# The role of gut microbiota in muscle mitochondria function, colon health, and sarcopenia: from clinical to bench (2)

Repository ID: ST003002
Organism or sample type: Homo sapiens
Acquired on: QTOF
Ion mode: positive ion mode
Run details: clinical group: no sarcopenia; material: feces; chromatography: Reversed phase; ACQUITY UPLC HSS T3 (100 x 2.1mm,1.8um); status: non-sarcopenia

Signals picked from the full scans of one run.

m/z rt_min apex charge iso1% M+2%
237.2 2.45 1.2e4 1 23 -
144.0 2.46 2.4e4 1 5 -
237.2 2.47 3.0e4 1 9 -
219.1 2.47 5.5e3 1 16 -
187.2 2.48 6.3e3 - - -
159.0 2.49 2.3e3 - - -
213.2 2.50 5.5e3 - - -
323.2 2.50 4.5e3 1 18 -
84.1 2.50 2.0e3 - - -
231.2 2.50 1.3e4 1 10 -
253.2 2.50 6.2e3 1 10 -
230.1 2.52 2.2e3 - - -
100.1 2.53 2.5e3 - - -
230.1 2.55 5.7e3 - - -
159.0 2.55 2.4e3 - - -
99.0 2.57 4.2e4 - - -
228.1 2.57 1.3e4 1 4 -
157.0 2.57 2.5e3 - - -
309.2 2.57 2.0e3 1 27 -
319.1 2.61 3.4e3 1 10 -
99.0 2.62 4.0e4 - - -
214.1 2.65 5.7e3 - - -
182.1 2.65 4.0e3 - - -
305.2 2.66 3.7e4 1 7 6
300.2 2.66 2.0e4 1 9 -
283.2 2.66 1.6e4 1 9 -
321.1 2.66 2.9e3 1 26 13
130.1 2.68 2.9e3 - - -
191.1 2.68 2.4e3 - - -
460.3 2.70 2.3e3 1 22 -
339.2 2.70 3.4e3 1 19 -
309.2 2.71 7.9e3 1 10 -
241.2 2.72 2.3e3 1 17 -
260.1 2.74 4.3e3 1 13 -
300.1 2.74 3.2e3 - - -
99.0 2.75 3.5e4 - - -
114.1 2.76 4.8e3 - - -
245.2 2.76 4.5e3 1 11 -
156.1 2.77 3.2e3 - - -
174.1 2.77 2.7e3 - - -
